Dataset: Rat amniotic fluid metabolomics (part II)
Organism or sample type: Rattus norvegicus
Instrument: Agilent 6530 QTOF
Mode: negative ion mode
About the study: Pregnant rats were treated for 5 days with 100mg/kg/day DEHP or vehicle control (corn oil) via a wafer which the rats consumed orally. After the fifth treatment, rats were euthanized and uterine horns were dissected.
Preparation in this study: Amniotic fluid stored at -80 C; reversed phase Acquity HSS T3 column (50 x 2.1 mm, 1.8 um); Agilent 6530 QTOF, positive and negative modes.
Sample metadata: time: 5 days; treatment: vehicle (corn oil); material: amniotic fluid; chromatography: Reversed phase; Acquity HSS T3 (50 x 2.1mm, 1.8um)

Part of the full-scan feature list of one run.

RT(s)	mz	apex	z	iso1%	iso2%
1173	515.315	2.9e4	1	32	39
1183	233.154	1.1e4	1	15	-
1185	102.957	3.9e3	-	-	-
1190	277.181	1.2e4	1	19	-
1193	525.345	5.7e5	1	31	6
1193	515.315	1.2e5	1	30	35
1193	995.659	2.9e4	1	62	51
1204	375.182	1.2e4	1	27	-
1267	250.145	5.2e3	1	19	-
1268	174.956	2.3e4	-	-	-
1270	242.943	7.3e3	-	-	-
1272	315.254	3.7e3	1	20	-
1277	164.927	5.4e3	-	-	-
1282	271.228	1.3e4	1	16	-
1286	265.149	8.5e3	-	-	-
1294	512.299	9.8e3	1	26	6
1297	271.228	8.3e3	1	17	-
1302	397.239	4.5e3	1	29	8
1305	264.160	1.2e4	-	-	-
1306	199.170	7.5e3	1	10	-
1306	299.096	4.6e3	-	-	-
1307	378.250	8.3e3	1	27	-
1308	410.271	4.7e3	1	33	-
1308	297.236	3.8e3	-	-	-
1309	243.197	5.2e3	1	19	-
1310	538.315	1.6e4	1	29	7
1311	297.153	2.2e4	1	19	8
1312	271.227	5.0e3	1	17	-
1312	293.211	3.8e3	1	23	-
1313	585.343	5.1e3	1	35	-
1313	378.263	4.7e3	-	-	-
1316	269.212	7.1e3	-	-	-
1317	564.330	1.0e4	1	32	6
1318	588.331	1.7e4	1	36	8
1320	500.278	1.4e4	1	26	7
1320	524.279	1.3e4	1	36	-
1322	271.227	4.1e3	1	21	-
1322	297.243	1.8e4	1	21	-
1325	564.331	5.4e4	1	29	6
1325	554.302	8.2e3	1	33	40
1325	632.318	4.2e3	1	35	-
1325	588.332	9.9e4	1	31	6
1325	578.302	1.3e4	1	35	40
1325	612.331	1.3e4	1	40	8
1325	656.318	7.2e3	1	39	-
1326	476.279	8.2e3	1	25	-
1326	500.278	4.7e4	1	26	6
1326	249.186	6.2e3	1	22	-
1326	381.259	3.8e3	1	28	-
1327	299.259	4.7e4	1	20	3
1327	524.278	4.4e4	1	29	6
1328	540.330	2.7e4	1	30	6
1328	119.036	2.0e4	1	7	-
1328	530.301	4.0e3	1	31	43
1328	367.230	1.0e5	1	25	-
1329	452.279	3.7e3	-	-	-
1329	381.249	1.2e4	1	29	-
1331	116.928	2.4e4	-	-	-
1332	117.929	3.7e3	-	-	-
1334	163.897	4.9e3	-	-	-
1335	540.331	2.0e5	1	27	5
1335	530.301	2.6e4	1	27	35
1335	608.318	1.4e4	1	31	8
1335	271.227	6.4e3	1	11	-
1335	129.936	5.4e3	-	-	-
1335	612.261	5.3e3	1	34	12
1335	670.288	5.2e3	1	33	-
1335	626.276	4.7e3	1	53	15
1335	400.213	4.4e3	1	27	-
1335	598.289	4.2e3	1	29	32
1336	452.278	1.6e4	1	27	-
1336	173.926	5.8e3	-	-	-
1336	566.346	8.1e3	1	36	8
1337	119.908	4.3e3	-	-	-
1337	478.294	4.6e3	-	-	-
1337	590.346	4.2e3	1	35	-
1338	251.201	4.3e3	-	-	-
1340	526.294	4.8e3	1	33	-
1341	134.893	8.4e3	-	-	-
1342	415.248	6.3e3	1	32	-
1343	566.348	6.5e4	1	27	7
1343	556.318	9.2e3	1	33	38
1343	634.334	5.8e3	1	32	-
1343	397.275	4.6e3	1	32	-
1343	478.294	1.8e4	1	29	6
1346	271.228	7.9e4	1	18	-
1346	339.215	6.4e3	1	19	-
1346	227.202	1.0e5	1	14	2
1346	295.189	1.6e4	1	18	-
1346	327.127	1.4e4	1	34	-
1346	425.148	5.3e3	1	20	-
1346	346.101	5.2e3	-	-	-
1346	285.162	4.1e3	-	-	-
1346	363.177	3.6e3	-	-	-
1347	357.158	9.7e3	1	19	-
1347	573.491	5.8e3	1	53	14
1347	559.476	5.0e3	1	41	25
1347	356.130	4.9e3	-	-	-
1347	375.133	4.7e3	1	21	48
1347	539.356	3.8e3	-	-	-
1347	436.284	9.3e3	1	30	-
1348	528.308	5.8e3	-	-	-
1349	301.217	9.4e3	1	22	-
1350	327.254	1.5e4	1	21	4
1350	277.217	1.4e4	1	21	-
1350	526.351	4.9e3	1	33	-
1352	173.927	3.8e3	-	-	-
1352	885.551	3.5e4	1	53	18
1353	429.265	1.4e4	1	31	8
1353	462.299	5.3e3	1	25	-
1353	297.243	4.1e3	1	19	-
1354	568.362	6.6e3	1	25	-
1354	253.217	2.7e4	1	20	-
1359	241.217	2.2e4	1	17	-
1359	636.352	4.4e3	-	-	-
1359	568.363	4.2e4	1	32	7
1359	480.310	1.4e4	1	31	7
1359	558.334	7.3e3	1	28	37
1360	850.597	4.3e3	1	63	-
1360	327.234	6.1e5	1	23	3
1360	363.210	3.3e4	1	23	36
1360	395.221	3.3e4	1	27	5
1360	385.192	1.3e4	1	27	36
1360	427.160	1.2e4	1	42	18
1360	659.509	1.2e4	1	55	36
1360	677.456	1.0e4	1	51	16
1360	457.184	9.3e3	-	-	-
1360	673.524	7.2e3	1	53	17
1360	475.166	5.9e3	-	-	-
1360	463.208	5.2e3	-	-	-
1360	465.138	5.0e3	-	-	-
1360	456.162	4.8e3	-	-	-
1360	525.180	4.4e3	1	33	-
1360	500.187	4.3e3	-	-	-
1360	446.135	3.7e3	-	-	-
1361	653.456	5.1e3	-	-	-
1361	303.234	2.0e5	1	20	2
1361	371.224	1.3e4	1	28	-
1361	339.209	8.4e3	-	-	-
1361	635.508	5.6e3	1	47	34
1361	403.159	5.1e3	1	34	-
1361	649.523	4.4e3	1	61	-
1362	361.192	4.9e3	1	23	-
1362	433.185	4.1e3	-	-	-
1362	279.233	1.0e5	1	17	2
1362	347.221	7.3e3	1	24	-
1362	625.523	6.8e3	1	49	16
1362	379.157	5.3e3	1	33	-
1362	611.508	5.2e3	1	49	32
1362	409.189	4.2e3	1	25	-
1363	379.160	3.9e3	-	-	-
1363	367.260	7.5e4	1	26	-
1364	312.172	5.3e3	-	-	-
1365	377.273	7.2e4	1	27	-
1365	267.233	5.6e3	1	16	-
1366	369.242	1.3e4	1	25	-
1367	379.270	1.3e4	1	26	-
1368	299.259	4.3e3	1	20	-
1369	587.507	1.1e4	1	41	28
1369	603.371	4.1e3	1	43	-
1370	255.233	2.8e5	1	17	2
1370	355.158	4.1e4	1	35	10
1370	323.220	3.2e4	1	20	-
1370	374.132	2.7e4	-	-	-
1370	301.238	1.8e4	1	20	-
1370	595.419	1.8e4	1	33	8
1370	594.396	1.5e4	-	-	-
1370	533.455	1.5e4	1	37	9
1370	385.189	1.4e4	1	25	-
1370	376.132	8.9e3	-	-	-
1370	391.208	8.7e3	-	-	-
1370	638.422	7.2e3	1	47	20
1370	663.412	6.8e3	1	42	14
1370	384.161	6.5e3	-	-	-
1370	873.648	5.5e3	1	59	19
1370	400.157	5.4e3	1	36	10
1370	805.660	5.1e3	1	57	16
1370	132.941	4.9e3	-	-	-
1370	823.633	4.2e3	1	55	58
1370	311.169	2.5e4	-	-	-
1370	313.190	1.0e4	1	20	36
1370	383.106	4.2e3	-	-	-
1371	329.248	2.6e4	1	22	4
1371	365.231	4.2e3	1	27	-
1371	385.103	3.9e3	1	23	-
1371	613.398	6.5e3	-	-	-
1371	453.178	6.4e3	1	28	-
1372	601.522	2.7e4	1	44	15
1372	393.135	9.0e3	1	20	67
1372	403.164	9.0e3	1	26	46
1372	428.188	6.9e3	-	-	-
1372	391.289	9.5e4	1	27	-
1372	383.258	1.7e4	1	27	-
1373	305.249	1.4e4	1	23	-
1374	381.260	4.5e4	-	-	-
1374	349.236	1.9e4	1	24	5
1374	381.174	7.7e3	-	-	-
1374	355.265	7.2e3	1	20	-
1374	317.225	4.9e3	1	23	33
1374	479.194	4.6e3	1	36	-
1374	400.149	4.0e3	-	-	-
1374	417.222	4.0e3	-	-	-
1374	410.175	3.6e3	-	-	-
1375	281.249	2.5e5	1	19	3
1375	627.539	2.0e4	1	46	17
1375	411.204	8.8e3	1	24	-
1375	327.253	8.7e3	1	19	12
1375	429.181	8.3e3	1	24	45
1375	419.151	7.7e3	1	22	-
1375	339.207	6.3e3	1	20	35
1375	454.202	5.8e3	1	38	-
1375	382.178	3.9e3	-	-	-
1375	665.434	3.7e3	1	40	49
1375	382.262	1.2e4	-	-	-
1375	393.289	8.8e3	1	18	-
1377	331.264	4.6e4	1	24	3
1377	269.249	2.7e4	1	22	-
1377	615.536	4.2e3	1	50	-
1377	270.251	5.6e3	-	-	-
1381	307.264	8.8e3	1	22	-
1383	862.554	4.9e3	-	-	-
1384	357.279	1.1e4	1	28	-
1389	333.280	4.2e3	1	30	-
1390	433.192	4.1e3	-	-	-
1390	651.483	9.2e3	1	43	11
1390	694.485	8.7e3	1	55	21
1390	589.517	7.9e3	1	45	8
1390	481.210	7.0e3	1	31	-
1390	719.475	5.5e3	1	41	10
1390	428.187	3.9e3	1	41	-
1391	283.265	3.4e5	1	19	2
1391	383.190	2.8e4	1	37	12
1391	351.252	2.6e4	1	21	3
1391	329.269	1.5e4	1	23	4
1391	413.220	1.5e4	1	23	-
1391	402.163	1.3e4	-	-	-
1391	341.223	8.7e3	1	22	36
1391	412.192	7.6e3	-	-	-
1391	419.238	7.5e3	1	24	-
1391	650.459	6.7e3	-	-	-
1391	319.241	6.4e3	1	19	38
1391	413.135	6.0e3	1	25	35
1391	403.180	5.1e3	-	-	-
1391	404.165	5.0e3	-	-	-
1391	657.504	3.6e3	1	52	-
1391	669.460	6.8e3	1	45	53
1391	411.139	6.2e3	-	-	-
1391	659.433	6.0e3	1	39	68
1392	431.194	1.0e4	1	27	-
1392	456.219	9.8e3	1	37	12
1392	423.166	7.9e3	1	25	31
1394	372.303	4.1e3	-	-	-
1395	359.295	1.1e4	1	26	-
1395	309.279	7.6e3	1	21	-
1396	311.293	4.8e3	1	23	-
1404	861.550	9.7e3	-	-	-
1416	311.295	5.4e3	1	26	-
1419	752.545	4.0e3	1	55	41
1423	745.549	5.3e3	1	45	13
1432	734.534	9.6e3	1	47	47
1432	744.563	8.3e3	1	47	13
1432	830.508	4.9e3	1	64	27
1442	747.567	6.2e4	1	44	11
1442	421.227	3.6e4	1	23	9
1442	737.539	1.1e4	1	48	39
1442	217.952	9.5e3	1	25	8
1442	815.553	9.2e3	1	52	11
1442	173.926	5.4e3	-	-	-
1442	146.924	4.5e3	-	-	-
1442	877.526	4.4e3	1	56	21
1446	134.891	5.8e3	-	-	-
1447	750.530	6.9e3	1	57	15
1454	776.544	6.9e3	1	51	15
1455	749.582	1.0e4	1	44	13
1461	826.561	1.4e4	1	50	14
1463	572.481	1.4e4	1	38	41
1463	582.510	5.3e3	1	41	10
1463	668.456	4.7e3	1	54	18
1464	802.560	1.2e4	1	48	14
1472	746.515	5.8e3	1	53	15
1472	509.379	4.2e3	1	34	43
1475	775.597	7.6e3	1	47	14
1477	134.894	1.6e4	1	16	-
1477	556.219	1.0e4	1	39	71
1477	550.185	3.8e3	1	33	-
1477	546.191	1.1e4	1	30	92
1480	325.184	2.2e4	1	20	-
1481	778.562	1.3e4	1	49	14
1489	804.577	2.4e4	1	49	15
1489	872.564	5.1e3	1	48	17
1490	129.936	4.8e3	-	-	-
1490	794.547	3.8e3	1	50	48
1501	854.593	1.3e4	1	55	18
1505	830.591	9.0e3	1	51	16
1514	774.543	4.1e3	1	50	18
1518	102.933	4.0e3	-	-	-
1520	803.629	4.2e3	1	48	18
1520	173.928	3.7e3	-	-	-
1527	102.933	3.8e3	-	-	-
1538	832.608	4.3e3	1	50	22
1542	855.661	6.1e3	1	59	19
1577	339.200	4.8e3	-	-	-
1582	831.662	5.3e3	1	53	22
1589	857.677	1.0e4	1	56	17
1589	173.927	4.1e3	-	-	-
1593	102.937	5.1e3	-	-	-
1603	284.878	5.4e3	-	-	-
1668	859.692	4.4e3	-	-	-
1708	102.933	4.0e3	-	-	-
1726	102.938	4.8e3	-	-	-
1736	102.933	4.4e3	-	-	-
1739	119.036	8.7e3	1	7	-
1746	102.938	3.9e3	-	-	-
1775	102.941	3.8e3	-	-	-
1786	102.933	3.9e3	-	-	-
